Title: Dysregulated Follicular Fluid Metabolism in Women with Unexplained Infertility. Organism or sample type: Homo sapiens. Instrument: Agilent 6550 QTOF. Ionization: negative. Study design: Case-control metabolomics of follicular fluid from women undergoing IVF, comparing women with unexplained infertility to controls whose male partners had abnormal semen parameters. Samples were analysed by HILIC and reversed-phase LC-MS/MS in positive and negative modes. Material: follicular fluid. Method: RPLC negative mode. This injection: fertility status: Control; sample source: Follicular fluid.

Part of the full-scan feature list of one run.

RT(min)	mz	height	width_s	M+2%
11.05	662.5179	4.3e3	18	-
11.05	677.5010	4.0e3	18	-
11.05	491.3140	3.3e3	18	-
11.05	904.5822	3.1e3	26	-
11.05	565.5067	2.7e3	19	-
11.05	493.4882	2.3e3	15	-
11.05	928.5798	1.8e3	18	-
11.10	654.5452	6.6e3	18	-
11.10	629.5453	5.0e3	14	-
11.10	653.4799	3.8e3	15	-
11.10	715.5662	2.5e3	40	-
11.10	519.3444	2.2e3	14	-
11.17	700.5872	5.1e3	18	-
11.17	692.6048	4.1e3	15	-
11.17	655.4913	3.8e3	15	-
11.17	629.4803	3.3e3	18	-
11.17	916.6005	2.5e3	22	-
11.23	674.5023	7.0e3	22	-
11.23	813.5601	5.9e3	50	-
11.23	934.6103	5.3e3	19	-
11.23	657.5574	3.6e3	14	-
11.23	769.6093	3.2e3	23	-
11.28	811.5268	7.1e3	19	-
11.28	867.5231	6.4e3	19	-
11.28	779.5547	6.3e3	15	-
11.28	876.5585	3.7e3	40	-
11.28	799.5467	3.6e3	33	-
11.28	798.5367	3.2e3	61	-
11.35	702.5306	6.6e3	38	-
11.35	613.5562	3.4e3	15	-
11.35	806.6625	3.1e3	16	-
11.35	577.5801	2.4e3	15	-
11.35	671.4551	1.9e3	15	-
11.35	782.5902	1.8e3	15	-
11.35	950.5714	1.8e3	19	-
11.35	810.6205	1.4e3	16	-
11.35	903.5788	1.3e3	16	-
11.41	867.6117	5.6e3	32	-
11.41	839.5682	4.7e3	23	-
11.41	871.6243	2.6e3	23	-
